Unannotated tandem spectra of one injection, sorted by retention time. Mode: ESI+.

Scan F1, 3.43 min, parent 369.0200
100.9682 60
119.0851 60
128.0608 77
131.0538 67
133.9272 95
135.1127 56
145.0412 67
145.1051 56
153.0011 56
163.0040 65
167.1081 100
207.9590 51
225.1551 67
244.9245 65
245.9398 51
248.0886 72
259.1176 51
267.0599 58
277.1507 58
297.2133 54
305.1811 51
317.7340 60
324.0856 81
324.1188 60
329.1725 51
330.9822 95
349.0059 86
351.2486 84
359.9796 70
367.1662 81
367.2383 74

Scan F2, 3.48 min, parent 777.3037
119.0450 6
151.1102 5
159.1189 6
175.0380 6
193.0469 6
204.0818 5
242.0340 5
263.0450 7
269.0967 5
272.0237 5
277.2123 5
325.0289 5
352.1173 5
380.8392 5
393.8985 5
409.0299 5
442.2211 7
462.7748 6
463.1807 100
463.9109 5
464.1822 21
465.1875 16
467.3159 5
467.5157 5
470.7178 8
517.2489 8
521.0142 6
566.2233 5
586.1407 5
612.1578 5
622.0224 8
644.0177 5
653.7318 5
704.0414 5
753.4240 5
766.3159 6

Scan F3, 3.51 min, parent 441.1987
112.0836 7
117.0329 15
118.0436 9
134.0329 8
145.0282 27
159.0067 6
160.9236 7
177.0535 100
178.0568 14
179.0105 9
207.1003 8
232.1168 6
232.9952 7
234.9900 6
235.1445 12
248.0974 6
265.1493 27
266.1533 15
284.1251 7
291.1339 6
299.0608 9
317.1496 6
321.2125 6
345.0648 8
345.2128 8
346.0707 9
371.9627 9
382.6887 6
384.0685 8
397.0853 7
399.0461 6
399.0893 6
402.2098 6
420.6635 10
422.3559 6
441.1941 38

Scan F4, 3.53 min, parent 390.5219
86.0964 56
104.0686 51
137.0884 64
162.0446 56
175.0081 51
191.9486 53
195.1154 53
204.0346 67
205.9451 53
209.0307 76
213.9374 69
229.9229 67
247.9337 84
254.0784 58
254.1470 49
255.1169 71
266.1418 49
267.9428 67
271.9439 56
281.1614 76
292.9632 58
297.9927 78
307.9781 49
314.2036 51
319.6896 73
338.0670 56
343.1196 51
345.9773 64
355.9548 49
359.0125 60
360.0090 56
362.8449 56
366.0769 60
368.6917 100
379.1121 67
381.0135 49

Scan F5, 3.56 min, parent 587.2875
127.9839 9
136.0762 18
190.0443 13
220.0958 7
237.1623 8
245.9432 7
249.0004 13
255.9415 8
299.1060 7
324.9965 8
330.2497 7
331.9527 7
337.1578 9
343.0927 11
343.1658 100
344.1649 27
353.2402 9
356.2094 8
376.0299 7
381.1475 7
393.9789 8
397.6890 8
429.4256 8
430.6590 7
450.2357 7
456.7153 7
465.2113 10
476.0144 11
478.9967 8
479.0480 7
493.2795 8
523.0408 8
530.3321 12
558.0117 15
584.2889 8
587.2910 58

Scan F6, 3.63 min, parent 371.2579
85.0612 11
120.0840 12
121.0983 15
129.0676 13
145.0992 15
157.1016 14
159.1185 27
171.1154 14
181.0946 15
181.1247 14
183.1172 15
209.1300 12
211.1525 14
226.9894 19
229.9173 12
238.9711 13
245.1549 17
247.9347 19
252.1917 16
261.1834 13
273.1871 24
285.9533 11
291.9353 20
335.2399 23
338.0061 17
349.0067 52
351.0197 12
353.2490 100
354.2458 40
358.0032 15
360.0103 12
371.2602 69

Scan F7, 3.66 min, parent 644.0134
129.0872 9
161.0853 8
196.9824 7
197.9033 8
203.1474 7
239.2018 9
244.2955 7
248.9083 7
265.0368 9
317.9934 7
344.1869 7
371.0901 10
398.8266 7
417.9362 8
451.4699 7
456.8801 7
487.1164 9
493.4747 7
508.4836 9
520.9808 7
522.6307 8
525.6218 7
534.3052 8
542.0237 7
570.1219 8
599.9511 7
601.0347 7
602.0369 16
603.0164 7
605.3732 8
622.0289 18
640.9561 7
641.0014 17
641.5145 13
641.9315 7
644.0146 100

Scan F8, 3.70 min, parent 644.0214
124.0824 27
177.0555 28
183.1394 26
197.1320 24
250.9565 28
287.9377 28
288.1474 25
289.9711 28
305.0884 29
342.9712 24
348.0143 34
354.1591 33
357.2202 24
405.0183 24
421.6512 24
426.2446 35
441.0720 26
469.3291 28
483.1225 34
514.4875 27
523.9712 29
540.3231 27
554.1476 25
556.0927 30
569.2278 25
586.0996 25
602.0259 100
615.2473 24
620.9708 25
626.2304 29
640.9927 24
641.1324 45
641.2654 26
641.4993 24
641.5665 28
642.5065 28

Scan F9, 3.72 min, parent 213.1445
84.9606 6
86.9802 5
125.0600 4
125.9890 11
135.0088 10
149.1301 4
149.9467 10
152.0661 7
154.0276 6
154.0637 5
162.0051 8
164.0726 6
166.0018 5
181.0945 5
188.0964 7
191.0330 4
191.0829 7
192.1257 6
196.1664 7
213.1468 100

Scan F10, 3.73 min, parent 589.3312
164.0700 5
211.1234 4
212.1272 2
270.1414 2
343.1649 100
344.1707 17
345.1767 6
464.2201 5
465.2220 6
558.0101 3
586.0456 4
587.2889 46

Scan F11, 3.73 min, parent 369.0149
81.0702 28
135.0037 26
151.1067 27
158.9320 40
161.1272 30
186.1690 28
191.9570 49
202.9839 56
232.8835 31
233.9699 35
247.9331 100
276.9900 35
281.9426 32
286.9347 30
287.0119 39
289.9540 28
291.1319 30
304.1126 34
323.1806 27
329.9673 33
330.9371 28
339.1787 30
339.2255 40
345.3513 44
349.2024 44
350.1885 31

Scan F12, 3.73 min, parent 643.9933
116.0677 24
119.0830 28
124.0732 27
175.0463 20
186.0076 22
190.0333 20
194.9036 25
207.0617 20
229.1191 30
237.0234 20
240.9317 20
243.0297 21
246.9731 27
302.0850 29
327.0149 22
340.1033 25
355.1024 21
361.1608 35
387.9738 20
404.0810 25
406.1741 30
527.2904 23
543.5750 29
548.2055 21
558.6546 40
559.2902 20
587.1159 23
602.0226 100
603.0261 42
613.8314 33
617.8929 25
617.9534 22
622.0485 31
632.4326 23
641.0157 98
641.5090 35

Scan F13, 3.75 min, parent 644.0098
174.9986 7
207.0566 8
224.9867 6
234.9493 6
238.0871 6
269.9673 8
283.1055 7
292.9168 7
296.9907 7
302.1027 8
303.1646 6
326.0697 7
377.8944 7
381.1254 6
393.9657 7
395.1621 9
395.2881 6
401.8315 7
405.9723 7
415.3253 9
518.0031 9
548.7134 7
566.3770 7
569.7784 7
574.0781 7
581.9999 16
594.9036 6
602.0172 15
603.0248 16
610.7004 7
611.3223 6
622.0451 11
641.0051 33
641.2281 9
641.5215 7
644.0129 100

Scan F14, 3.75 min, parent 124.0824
96.0430 7
99.9458 5
107.0243 6
113.9613 8
124.0863 100

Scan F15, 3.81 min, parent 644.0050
133.0811 6
160.9091 6
177.0868 6
180.0986 7
196.1224 8
221.0414 6
232.9861 9
251.0919 8
251.1264 7
260.0438 6
281.0378 11
293.0858 11
343.2728 7
349.0377 6
389.1982 6
415.2457 7
417.3241 6
435.1242 6
436.2426 6
451.3537 10
457.2267 8
464.6683 11
469.1475 7
562.0076 7
562.6933 10
578.8832 8
602.0228 11
603.1924 10
623.0665 6
638.3617 7
638.9295 6
640.9998 25
641.5020 15
641.7432 9
641.8489 6
644.0103 100

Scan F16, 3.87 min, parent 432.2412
97.9866 8
152.1119 8
167.0912 9
171.1025 11
173.1147 8
177.1062 7
208.9671 8
214.1408 8
215.0434 10
215.1412 9
230.1945 10
241.1123 15
242.1136 9
248.9320 7
258.1134 25
263.1169 8
291.1992 7
293.2267 11
295.2168 8
298.1634 7
301.1011 9
303.1000 10
304.1198 16
316.7140 8
319.0526 7
325.1393 7
349.0100 8
363.6620 11
370.2481 8
398.2352 8
404.1404 12
414.2383 21
415.2341 12
429.2094 8
430.1582 9
432.2397 100

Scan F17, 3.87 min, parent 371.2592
76.9988 18
105.0693 19
148.1198 21
149.1352 18
160.0697 27
172.0792 19
197.1419 19
198.9593 20
211.1289 25
227.1370 18
237.1610 33
246.9491 33
247.9345 41
259.1701 23
271.1710 19
279.0487 20
288.9812 18
298.7008 32
307.2482 26
313.9423 43
333.2669 19
334.9281 24
335.0325 19
338.0149 21
339.9968 20
343.2570 22
348.9998 33
350.0162 22
353.2422 100
353.9648 21
354.2459 35
360.0063 35
369.1724 26
371.2625 73

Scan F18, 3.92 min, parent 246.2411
116.0014 11
124.0649 12
125.0899 7
135.0151 6
169.9739 6
172.9434 7
212.1069 6
215.1073 10
221.9983 7
222.0342 7
229.2343 9
246.2427 100

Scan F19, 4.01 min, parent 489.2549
145.0311 6
147.0334 10
147.1149 15
149.1052 7
155.0834 6
159.1204 6
163.1126 7
176.0828 9
180.0924 6
183.1245 11
211.1153 7
215.0267 17
223.1489 11
247.0820 7
261.1180 7
267.9773 6
295.2227 7
299.1321 10
309.9558 7
323.9224 8
327.1849 6
337.0980 11
355.2626 100
356.2683 56
357.2650 22
373.2720 61
374.2741 10
375.2787 9
380.1559 7
385.0947 6
409.9078 7
446.4519 6
453.2266 13
465.2928 7
465.5102 8
475.1745 8

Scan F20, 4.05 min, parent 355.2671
79.0537 6
83.0835 5
107.0823 5
121.1003 7
123.0822 5
128.0587 5
130.1206 7
131.0887 9
133.0997 9
139.1201 6
145.0983 5
151.0786 5
155.1428 5
159.1186 5
172.1210 6
183.1108 6
199.1466 8
211.1506 8
214.1053 8
227.1761 5
235.1725 8
239.1779 8
240.0908 7
247.1722 13
259.1635 5
265.0537 8
273.1852 5
275.1989 5
288.1039 7
302.1887 5
319.2394 7
337.2085 8
337.2674 8
353.1016 8
353.2298 14
355.2655 100

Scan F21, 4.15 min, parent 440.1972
105.0364 6
117.0697 7
120.9953 6
122.0574 6
140.9953 10
166.0828 6
169.1034 7
177.0537 100
185.1304 6
186.1128 9
213.0911 7
230.1077 9
265.0546 7
297.1076 6
297.1968 8
298.2082 7
298.9556 6
301.9240 7
308.0725 13
310.0754 7
313.1808 7
325.1062 6
340.0860 11
351.0832 10
353.0899 7
367.1888 6
382.2056 11
385.3027 13
386.0930 9
401.2704 7
401.3043 6
402.0273 6
420.3148 7
429.4511 6
431.3130 7
432.9308 7

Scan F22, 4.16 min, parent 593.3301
144.0945 2
149.0652 3
175.1472 2
186.0695 3
195.1346 2
205.1263 3
211.0969 2
223.1147 3
244.9878 3
248.1846 2
256.1493 3
279.2122 4
295.9107 3
305.3685 3
344.2074 2
355.2708 8
356.2800 3
357.2842 4
371.2594 4
401.1906 3
429.2532 3
431.2764 3
432.2731 4
437.1670 4
447.2385 2
452.0984 3
465.2378 4
470.2539 3
527.2138 3
528.2067 3
561.3538 3
568.1099 2
579.3510 3
590.3124 3
591.0264 3
593.3283 100

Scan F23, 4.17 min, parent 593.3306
81.0718 2
142.0500 2
164.0036 3
166.0921 4
170.0415 2
227.1161 2
244.0576 4
251.1140 2
253.0459 2
272.1118 3
283.1229 3
299.1442 2
343.1630 8
344.1665 4
345.1694 2
350.1505 3
361.8832 3
393.2103 3
412.2511 2
419.1910 2
431.2489 2
465.8176 2
489.2648 2
500.3224 2
500.5417 2
524.2613 2
532.9661 2
540.0106 2
545.1930 2
547.2285 2
555.3013 3
569.8057 4
590.1058 2
590.2875 5
591.3218 5
593.3282 100

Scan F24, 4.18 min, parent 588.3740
160.9060 8
187.1453 7
212.1214 6
219.0962 7
252.0494 6
254.1926 6
284.1253 9
285.1056 6
300.0198 6
317.1497 6
323.0196 6
328.8389 7
331.1650 6
337.0952 7
343.1649 100
344.1755 14
345.1747 7
355.2621 42
356.2666 6
373.2417 9
373.2901 12
374.2821 10
391.2875 9
446.2378 7
447.8941 6
462.2064 12
464.1740 7
464.2175 16
465.2328 9
466.2263 8
491.3515 6
527.1362 7
558.0176 13
585.2690 18
586.0527 8
586.2723 8

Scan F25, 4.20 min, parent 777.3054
132.1031 8
170.1020 9
191.0700 8
192.0264 13
212.1239 8
220.1117 9
229.1198 8
239.1187 7
285.1254 20
291.1346 9
299.1373 100
300.1357 17
331.1947 7
400.1599 8
406.1956 8
415.1280 12
424.8440 11
468.1502 8
473.2808 9
475.1768 25
479.1732 17
545.0996 11
598.9709 10
602.2506 12
604.1070 8
622.0359 9
625.6208 9
628.7175 8
629.7804 9
643.9915 9
644.9030 13
650.2905 9
651.6456 9
669.3713 9
706.7415 10
708.1782 8

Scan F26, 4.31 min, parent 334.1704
77.0274 16
121.0995 16
134.9960 16
136.0729 16
141.1045 20
149.0218 15
149.0594 100
150.0611 19
166.0797 19
174.0925 17
176.0327 16
178.0054 19
184.2068 25
185.0993 17
191.0211 16
197.1118 16
210.9322 16
217.0075 19
219.1362 36
228.1431 17
237.1420 41
238.9829 17
246.1559 53
246.7481 19
247.0653 22
250.9295 17
255.1618 50
256.9432 16
257.1535 26
283.9941 15
294.1651 19
295.2482 21
297.1347 15
306.7339 16
309.3670 18
324.1325 24

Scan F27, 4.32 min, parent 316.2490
84.0569 2
85.0275 42
86.0310 4
86.0988 2
105.0168 3
105.0307 2
120.0452 2
125.0913 3
137.0958 3
139.8813 3
144.1030 6
149.0585 45
150.0583 5
151.0519 3
187.0777 2
188.0796 2
192.1019 2
212.2034 2
213.0915 3
214.0942 2
215.0509 3
227.1136 2
250.1404 2
255.1435 2
256.7707 3
257.1714 5
270.1531 3
273.7447 2
274.9687 2
275.9279 3
297.7432 2
302.0367 2
310.6657 3
314.2283 6
314.2656 3
316.2503 100

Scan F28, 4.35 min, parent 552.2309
120.0782 7
132.0090 9
157.0273 6
167.0919 7
175.1472 8
201.1207 7
216.1873 6
271.1122 6
291.0586 7
307.1913 10
332.0793 7
335.0313 7
349.0576 6
355.8717 8
363.0603 8
377.2141 8
395.2314 32
396.2207 10
413.2411 15
414.2553 6
419.1064 6
429.1305 7
429.1770 7
431.2466 24
449.2619 7
470.4535 7
479.1848 6
493.1918 22
494.2028 6
511.1979 35
512.1964 6
515.0592 6
529.2143 100
530.2122 38
531.2074 18
540.0801 6

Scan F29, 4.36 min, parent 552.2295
136.9169 10
145.0516 8
164.9914 6
198.1410 6
201.1635 16
224.1618 5
233.0840 7
293.2015 6
330.8947 6
331.1545 7
332.1607 6
337.1730 5
349.1641 10
395.2291 20
396.2296 7
413.2341 44
414.2372 12
415.2453 6
431.2431 29
432.2558 12
435.3376 5
445.1659 6
449.2639 6
478.1728 7
493.1909 29
494.1961 11
495.1879 6
511.2065 37
512.2142 13
529.2111 100
530.2181 40
531.2067 10
533.3747 6
547.2219 6
549.0829 6
550.4116 8

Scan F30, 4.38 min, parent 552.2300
121.0950 6
135.1140 9
159.1152 6
162.1397 6
163.1515 6
177.0891 6
201.1622 6
269.0940 5
281.1003 5
310.1063 5
325.1257 7
343.8938 6
349.0657 7
395.2268 38
396.2255 13
403.2213 6
413.2350 55
414.2408 9
431.2485 18
432.2477 10
433.2383 6
436.2512 7
485.9909 6
493.1935 31
511.2010 36
512.2313 7
513.1982 7
529.1443 8
529.2139 100
529.3312 6
530.2153 22
531.2056 12
549.0594 6
549.3538 11
550.2805 8
550.4235 6

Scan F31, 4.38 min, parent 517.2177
110.0708 5
129.0613 6
131.0824 8
142.9051 5
142.9379 100
149.1336 7
151.1105 9
159.0742 6
160.9481 9
167.1360 8
176.8816 5
177.0214 8
195.1171 5
201.1634 5
223.0900 8
229.1525 7
243.0370 5
245.0402 5
263.0660 7
271.0810 5
274.8971 6
293.1393 5
297.1778 7
312.1862 6
344.1690 5
351.2357 5
355.1730 6
357.2840 7
380.2794 9
385.9073 6
400.1413 14
438.6696 8
442.8603 6
514.6971 5
515.2511 5
517.2189 79

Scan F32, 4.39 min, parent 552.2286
136.9238 5
147.1114 4
162.1122 5
191.0725 5
200.1496 4
253.1586 5
263.0938 6
269.1096 5
301.0189 5
315.0920 4
322.1304 6
335.1561 6
338.2393 6
339.0351 4
349.0576 4
393.4562 6
394.2788 4
395.2299 11
396.2244 8
413.2365 39
414.2377 25
415.2343 6
419.1179 5
431.2484 21
432.2492 10
449.2598 5
471.3582 5
493.1851 24
496.2009 6
511.2108 30
512.1917 5
513.2368 6
529.2141 100
530.2119 22
531.2222 16
550.2997 6

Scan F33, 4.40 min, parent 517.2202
95.0758 7
123.0755 7
129.0511 6
133.0994 7
142.9381 100
143.9398 8
147.0813 5
153.0920 8
156.0787 6
165.1258 8
167.0732 7
179.0701 6
202.0597 6
206.1194 7
225.1079 7
234.9721 7
237.1361 9
249.0684 6
269.1281 8
285.1485 6
290.0820 7
299.0701 6
302.8260 6
325.9478 5
333.2060 9
336.1526 7
349.9713 6
407.0949 7
414.2676 6
469.8663 10
481.0140 7
509.1593 9
514.2493 7
515.2263 6
515.2948 8
517.2220 50

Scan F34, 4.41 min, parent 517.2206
86.1021 5
115.0747 5
126.0969 5
142.9382 100
143.9355 5
144.9352 9
146.0580 7
148.0103 5
160.9495 13
162.9448 5
164.0035 5
166.0462 5
179.1065 5
211.1388 4
213.1630 6
237.0470 6
241.0416 6
275.2058 5
301.2099 5
302.2125 5
312.9359 6
314.0270 5
327.1649 6
337.1993 4
355.9717 5
367.2253 5
369.7017 5
435.2361 5
468.0607 5
470.1184 5
479.3120 5
501.2807 9
502.1791 8
514.2656 6
514.7392 6
517.2241 58

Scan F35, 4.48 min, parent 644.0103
136.0365 4
137.0958 4
142.9346 5
167.0020 5
192.0828 4
192.1078 4
199.1443 5
199.1658 4
222.0780 5
222.8829 6
268.1173 4
269.0792 6
351.1897 5
395.6587 6
437.0765 4
457.1581 4
474.3091 4
480.7942 6
488.0560 4
493.2124 4
495.0713 5
508.2178 4
517.2354 5
547.1547 5
549.0755 4
558.7330 5
561.6503 4
579.0117 5
582.0128 4
584.2237 5
603.9822 6
610.4755 5
632.3162 5
640.9863 10
641.5031 8
644.0081 100

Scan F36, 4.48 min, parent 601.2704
117.0899 7
121.1019 6
132.1001 5
140.0679 6
167.0368 5
173.0720 5
184.0957 5
194.8575 5
208.0601 9
212.1293 5
239.1171 10
240.1271 7
271.1424 14
277.1375 6
283.0237 5
284.1192 6
285.1280 7
286.1300 8
290.1615 7
299.1403 100
300.1428 24
301.1084 6
303.1100 7
336.0371 5
338.1121 6
351.7194 7
358.2441 6
376.1652 7
388.3244 5
465.2578 7
470.2322 6
494.0038 6
508.2034 5
580.2007 7
595.5746 8
599.3536 6

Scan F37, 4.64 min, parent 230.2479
84.0827 6
133.1019 7
139.0808 9
146.9756 8
149.1353 11
152.0640 6
157.1020 6
158.9583 7
170.0506 4
173.0389 7
188.0762 6
189.1156 6
212.1333 8
218.1027 7
230.2441 100

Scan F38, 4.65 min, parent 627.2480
118.8646 3
148.0131 3
162.9952 4
186.1415 3
186.9642 4
211.1473 3
243.9382 7
245.9363 4
249.9755 3
254.9265 3
269.9394 5
274.9298 3
289.9560 4
290.9234 4
293.9000 3
311.9544 5
319.1553 3
332.9609 5
334.9505 5
346.7243 3
393.9745 3
413.9884 3
429.1744 3
455.9220 4
455.9880 3
477.9868 3
478.0266 3
542.0071 15
560.0168 7
621.1511 3
622.0271 4
623.0309 5
623.9515 4
624.0349 100
625.0394 15
627.2394 3

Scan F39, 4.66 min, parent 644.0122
173.0592 3
175.1491 4
181.1261 4
191.0681 3
229.9193 4
242.9311 4
295.2543 3
299.1341 3
311.0987 4
358.2120 3
363.1019 3
369.3638 4
371.9738 3
399.1065 3
414.9679 4
418.0266 3
421.1655 3
432.2946 3
436.8689 4
445.2416 4
454.1488 5
487.0189 3
518.0186 3
583.1431 3
592.3447 3
599.1100 3
602.0346 8
602.6599 4
606.0701 3
608.9796 3
635.1301 3
641.0059 19
641.2869 3
641.3308 4
641.5163 3
644.0122 100

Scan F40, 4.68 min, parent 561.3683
81.0677 7
89.0625 9
97.0285 7
109.1034 7
126.0299 10
131.0843 10
136.0744 7
159.0302 8
175.1344 6
189.0199 9
207.0672 6
213.1584 14
243.2207 15
255.2218 12
273.9855 8
285.2484 11
297.9716 7
299.1325 7
303.0298 7
309.2127 7
341.1844 9
367.0170 9
377.0086 9
440.3427 8
484.6826 9
491.5956 12
495.2168 7
495.7238 7
518.0854 7
540.1476 7
541.3185 11
541.3623 7
553.5898 10
559.1631 7
559.3992 7
561.3624 100

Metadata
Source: Homo sapiens
MS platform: impact
Time: day 0
Clinical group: healthy
Material: feces
Extract: ethanol-water (9:1)
Method: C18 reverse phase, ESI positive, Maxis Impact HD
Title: Malawi Legume Study
Tags: Stool, metabolomics
